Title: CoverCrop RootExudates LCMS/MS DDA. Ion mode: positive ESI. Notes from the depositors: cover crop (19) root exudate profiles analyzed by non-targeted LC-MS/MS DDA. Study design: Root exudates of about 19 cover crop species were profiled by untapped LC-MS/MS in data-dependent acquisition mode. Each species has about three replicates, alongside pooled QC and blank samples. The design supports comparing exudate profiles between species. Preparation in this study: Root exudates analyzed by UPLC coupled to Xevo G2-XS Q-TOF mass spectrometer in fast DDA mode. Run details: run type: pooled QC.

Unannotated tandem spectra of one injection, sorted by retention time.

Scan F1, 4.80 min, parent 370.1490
  110.1057(371)
  111.0502(412)
  112.1124(1000)
  116.0721(423)
  140.1151(918)
  141.0300(433)
  196.1303(416)
  210.1341(763)
  215.0485(686)
  217.0919(371)
  225.1160(485)
  231.1373(443)
  233.0713(547)
  242.1263(398)
  257.0619(505)
  270.0962(489)
  272.0416(392)
  278.0661(773)
  289.1272(423)
  289.1744(454)
  311.1975(382)
  332.1820(526)

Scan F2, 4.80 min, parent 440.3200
  84.0952(75)
  112.1074(156)
  114.0909(85)
  155.0918(73)
  180.0365(102)
  196.1358(248)
  200.1605(88)
  200.1694(99)
  201.1677(96)
  210.1208(87)
  214.1343(71)
  214.1442(142)
  214.1534(98)
  227.2120(845)
  227.2211(287)
  228.2174(201)
  241.1929(1000)
  242.1911(85)
  312.1424(120)
  340.2321(102)
  365.0491(89)
  423.2495(112)

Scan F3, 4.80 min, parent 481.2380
  86.0633(359)
  108.0810(551)
  112.1167(937)
  139.1326(393)
  207.0792(438)
  210.1287(506)
  231.1476(472)
  265.1040(584)
  272.1305(405)
  281.0499(618)
  294.1573(551)
  321.1702(371)
  353.2339(438)
  368.1990(989)
  383.1402(506)
  392.4269(371)
  435.2354(685)
  463.2257(576)
  463.2739(430)
  464.2375(573)
  464.2576(393)
  464.3146(1000)

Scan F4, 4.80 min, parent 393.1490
  70.0694(454)
  100.9924(213)
  111.0473(226)
  112.0882(278)
  112.1154(383)
  145.0172(607)
  171.0777(209)
  177.0786(270)
  189.0405(555)
  189.0492(555)
  233.0671(1000)
  233.0779(506)
  251.1030(213)
  259.0914(222)
  277.0906(707)
  277.1023(346)
  279.1108(213)
  321.1330(305)
  332.1896(318)
  347.1617(269)
  348.1678(387)
  365.1626(231)

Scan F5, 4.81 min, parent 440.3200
  112.1139(55)
  171.1413(42)
  200.1641(227)
  214.1407(82)
  214.8356(40)
  227.2072(100)
  227.2145(288)
  241.1941(1000)
  242.1939(117)
  242.2033(157)
  257.1837(45)
  307.2448(59)
  343.1982(40)
  381.1806(40)
  423.3178(59)

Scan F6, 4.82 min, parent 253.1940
  83.0829(52)
  100.1115(122)
  117.0699(48)
  126.1239(292)
  126.1302(1000)
  127.1336(90)
  128.1142(112)
  135.1249(64)
  137.0192(43)
  151.0597(45)
  154.0471(115)
  171.1012(57)
  172.0672(46)
  172.0784(54)
  172.1132(58)
  174.1022(56)

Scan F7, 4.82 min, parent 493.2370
  201.1343(65)
  206.0907(40)
  239.0648(50)
  250.1380(48)
  277.1167(76)
  288.2042(70)
  291.0630(1000)
  291.0785(218)
  297.1421(51)
  312.1583(82)
  330.1400(40)
  333.1402(53)
  363.0923(47)
  365.1918(43)
  374.2433(44)
  384.7254(52)
  394.2971(47)
  405.2422(54)
  453.1149(421)
  454.1186(41)
  464.7279(43)

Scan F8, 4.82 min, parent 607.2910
  209.1198(151)
  244.1373(133)
  250.1543(160)
  301.1681(210)
  362.0977(115)
  394.2229(154)
  414.2494(98)
  434.2061(442)
  436.2138(186)
  458.2163(145)
  466.2347(219)
  484.1690(101)
  489.2661(104)
  509.2305(222)
  529.2240(136)
  566.2571(98)
  571.3076(101)
  575.2880(1000)
  576.2820(444)
  577.1582(95)
  590.2674(121)
  591.2765(110)

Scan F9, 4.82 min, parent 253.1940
  55.0557(73)
  94.0677(50)
  100.1099(178)
  100.1157(385)
  105.0364(100)
  115.0601(114)
  126.1261(927)
  126.1328(1000)
  127.1332(76)
  135.0929(69)
  152.1280(78)
  153.0265(52)
  154.1251(50)
  171.0639(123)
  171.0726(114)
  171.1537(149)
  172.0774(285)
  180.0945(88)
  193.1305(67)
  197.0617(111)
  211.1011(52)
  227.1337(74)

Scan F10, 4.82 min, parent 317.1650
  98.0993(375)
  111.0499(273)
  134.0523(269)
  136.0403(360)
  154.0197(789)
  208.1788(250)
  211.0560(266)
  216.1316(266)
  218.0926(484)
  235.1094(347)
  235.1438(1000)
  236.0813(610)
  236.1281(297)
  236.1660(390)
  241.0798(305)
  243.0797(508)
  272.1295(414)
  276.2133(360)
  282.2021(508)
  289.2352(266)
  299.1126(289)
  301.1557(383)

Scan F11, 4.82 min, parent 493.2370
  77.0516(74)
  112.0889(42)
  291.0644(1000)
  292.0668(42)
  372.1625(52)
  453.1163(499)
  476.2018(55)

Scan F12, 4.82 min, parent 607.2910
  139.1342(88)
  163.0892(119)
  192.0732(102)
  270.1762(85)
  278.0301(105)
  333.6714(82)
  352.0847(102)
  381.2215(82)
  397.7550(99)
  436.3085(88)
  443.5395(93)
  451.3148(161)
  461.2213(181)
  481.0368(96)
  493.2322(150)
  546.2632(93)
  563.2924(263)
  572.3663(158)
  575.2859(1000)
  576.2916(124)
  576.3127(147)
  591.1456(119)

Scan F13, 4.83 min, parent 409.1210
  112.1112(1000)
  112.1188(514)
  120.0763(278)
  149.0171(278)
  150.1103(413)
  151.1262(292)
  156.1106(285)
  162.0961(278)
  179.0794(378)
  233.1329(356)
  233.1505(670)
  235.1544(321)
  265.1147(385)
  265.1474(307)
  266.1124(513)
  327.0495(406)
  347.1769(307)
  366.2370(392)
  369.2195(479)
  391.1773(321)
  391.2057(520)
  392.2591(300)

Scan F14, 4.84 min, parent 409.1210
  97.0632(390)
  151.1163(324)
  159.1290(332)
  171.0091(432)
  203.1032(390)
  208.1364(315)
  210.1502(680)
  213.0637(324)
  243.1311(357)
  264.1336(307)
  265.1040(655)
  294.1443(813)
  297.0806(324)
  327.0531(481)
  328.1848(481)
  341.1254(307)
  364.2635(382)
  369.2263(630)
  391.1732(357)
  391.2087(1000)
  391.2262(874)
  392.2449(979)

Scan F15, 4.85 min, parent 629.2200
  95.0181(161)
  110.0738(349)
  136.0744(72)
  273.1354(96)
  277.0765(80)
  299.1078(75)
  301.1304(109)
  311.1031(158)
  311.1167(138)
  319.1386(1000)
  345.1226(80)
  415.1598(94)
  415.3174(281)
  445.1295(80)
  465.1898(113)
  557.2802(79)
  574.7054(84)
  601.2439(81)
  601.2665(192)
  612.2526(136)
  612.3210(75)
  619.9381(94)

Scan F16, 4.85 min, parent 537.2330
  140.0748(197)
  146.0654(155)
  214.1906(145)
  216.1327(145)
  245.1561(169)
  289.1263(155)
  290.1551(202)
  342.1699(145)
  369.3626(159)
  389.1203(155)
  407.8135(455)
  438.2330(295)
  443.2258(150)
  477.2654(164)
  477.5143(656)
  478.2093(150)
  479.2357(301)
  479.2515(1000)
  520.2748(253)
  521.2430(145)
  526.6913(173)
  527.2037(192)

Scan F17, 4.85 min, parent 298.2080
  67.0564(76)
  84.0463(96)
  85.0301(68)
  100.1143(87)
  101.1225(90)
  119.0843(65)
  123.0786(86)
  124.1185(140)
  135.1004(72)
  138.0350(124)
  145.1071(75)
  152.1176(66)
  152.1443(131)
  154.0801(92)
  180.1385(1000)
  182.1133(66)
  198.1227(128)
  198.1536(438)
  199.1635(89)
  216.1049(91)
  216.1704(94)
  275.1914(103)

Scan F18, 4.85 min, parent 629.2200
  95.0118(121)
  110.0707(212)
  110.0758(188)
  168.0831(143)
  270.1101(107)
  282.1576(110)
  283.1166(167)
  286.1460(192)
  301.1303(184)
  311.1128(209)
  313.1430(110)
  319.1401(1000)
  319.1520(501)
  443.2677(118)
  449.2018(137)
  449.3503(118)
  467.2894(211)
  556.2887(162)
  589.6840(110)
  595.2947(132)
  612.2935(159)
  624.0187(118)

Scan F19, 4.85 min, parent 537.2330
  131.0633(163)
  150.0579(203)
  156.0968(163)
  184.0806(163)
  199.1609(208)
  213.1350(190)
  244.1414(167)
  276.1216(258)
  302.9237(145)
  323.1556(145)
  350.1568(194)
  386.2221(194)
  389.1090(149)
  390.2751(163)
  399.2098(271)
  413.2161(149)
  465.1507(262)
  479.2493(1000)
  500.2609(190)
  520.2441(203)
  520.2946(158)
  525.2914(145)

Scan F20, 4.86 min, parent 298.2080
  84.0444(85)
  107.0873(83)
  112.1134(141)
  119.0896(140)
  135.1166(149)
  145.1039(116)
  152.1435(219)
  162.0643(81)
  162.1249(153)
  170.0928(120)
  171.1184(120)
  180.1352(1000)
  180.1455(818)
  181.1241(90)
  198.1516(729)
  211.0707(109)
  213.0619(112)
  215.0806(92)
  216.1017(153)
  217.0844(155)
  239.0294(168)
  252.0406(99)

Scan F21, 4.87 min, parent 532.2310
  87.0433(42)
  103.0361(77)
  112.1124(1000)
  147.0712(81)
  150.0659(51)
  161.0763(47)
  217.1289(48)
  235.1243(90)
  255.1164(54)
  285.0765(67)
  341.1953(81)
  364.1127(42)
  402.1989(59)
  443.2745(80)
  511.3448(60)
  515.2946(61)

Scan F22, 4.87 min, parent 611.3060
  269.0532(650)
  288.1311(470)
  305.2218(1000)
  309.3006(819)
  323.0827(470)
  340.1166(422)
  344.0602(410)
  354.2337(373)
  360.7080(590)
  389.1968(434)
  426.7256(590)
  432.0990(711)
  434.6963(590)
  439.2284(398)
  477.1490(373)
  515.7536(518)
  530.2134(398)
  551.2914(470)
  564.2332(518)
  575.3393(398)
  579.0911(470)
  595.3172(398)

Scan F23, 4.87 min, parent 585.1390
  143.1051(349)
  211.1366(337)
  253.1140(349)
  266.1533(488)
  281.0479(1000)
  302.1128(407)
  305.1594(419)
  325.7575(361)
  343.1380(407)
  356.2563(791)
  408.2844(372)
  420.1454(465)
  468.2358(384)
  476.2280(535)
  484.1911(500)
  506.3311(744)
  507.2081(605)
  525.2219(512)
  549.3226(477)
  568.1819(663)
  568.2797(535)
  569.2837(407)

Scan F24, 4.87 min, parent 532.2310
  83.0895(56)
  112.1129(1000)
  149.1076(55)
  152.1166(70)
  182.0889(123)
  191.0701(55)
  235.1092(83)
  236.1694(72)
  253.1316(59)
  271.1058(55)
  273.9173(55)
  287.1405(59)
  296.1536(66)
  328.1365(60)
  398.1064(69)
  434.0820(62)
  440.9156(65)
  479.2202(53)
  494.8519(52)
  505.3656(60)
  515.1984(87)
  532.2260(111)

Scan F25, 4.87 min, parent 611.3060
  142.0891(348)
  227.1704(295)
  233.1077(477)
  264.1231(348)
  287.0565(295)
  329.0731(1000)
  369.1367(341)
  380.0319(311)
  382.0796(561)
  387.2298(401)
  415.1910(303)
  421.2309(303)
  445.0947(386)
  452.1913(303)
  475.2645(295)
  499.2967(447)
  554.2061(295)
  556.2420(394)
  565.2714(984)
  579.0859(364)
  583.1343(500)
  594.2529(303)

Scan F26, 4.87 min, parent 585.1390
  97.0321(235)
  100.1191(365)
  124.0810(211)
  174.1322(143)
  175.1129(143)
  270.0917(116)
  281.0442(1000)
  283.9993(109)
  287.1305(123)
  288.1522(225)
  304.1981(102)
  307.1281(116)
  318.1680(106)
  391.0880(130)
  405.0195(102)
  409.2073(99)
  419.1233(130)
  442.1998(113)
  503.0075(140)
  542.9070(205)
  568.1757(173)
  569.2940(136)

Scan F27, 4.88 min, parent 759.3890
  247.0760(15)
  320.0221(8)
  342.1232(8)
  344.1995(10)
  373.2518(8)
  388.1567(8)
  417.1756(8)
  521.7471(12)
  527.5723(8)
  614.2127(8)
  620.8372(8)
  624.1607(9)
  661.0673(12)
  674.2172(11)
  678.2379(9)
  688.8417(8)
  703.3440(8)
  718.7834(8)
  741.3804(22)
  742.3878(9)
  754.6119(8)
  759.3995(1000)

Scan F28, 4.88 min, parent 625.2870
  131.0890(461)
  133.0874(405)
  185.1192(1000)
  199.0938(371)
  236.0658(719)
  246.1206(551)
  261.0718(595)
  283.1529(483)
  336.2051(416)
  362.1858(371)
  365.2014(438)
  424.2395(472)
  439.2873(595)
  513.2983(371)
  515.2169(405)
  516.8685(674)
  530.7772(741)
  540.2770(449)
  567.1927(382)
  583.2333(517)
  583.7831(595)
  608.2964(775)

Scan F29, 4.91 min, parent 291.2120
  82.0626(100)
  82.0682(454)
  99.0462(92)
  101.0416(109)
  105.0398(92)
  109.0346(109)
  111.0607(92)
  119.0866(214)
  127.0505(123)
  149.0979(256)
  165.0280(354)
  181.0534(114)
  182.1626(117)
  191.1166(195)
  192.1277(89)
  192.1778(125)
  209.1282(128)
  209.1666(1000)
  210.1701(259)
  273.1996(250)
  274.1905(206)
  275.1843(92)

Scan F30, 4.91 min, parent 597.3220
  149.0069(278)
  184.0777(449)
  190.1237(577)
  191.1506(285)
  261.1645(278)
  278.2090(235)
  286.1525(306)
  317.1772(370)
  328.1971(249)
  336.1422(534)
  403.3395(299)
  408.1799(406)
  409.2053(264)
  422.2770(256)
  451.2776(306)
  495.6888(306)
  513.7187(335)
  516.3259(335)
  543.2908(392)
  543.3205(378)
  579.2375(292)
  579.3360(1000)
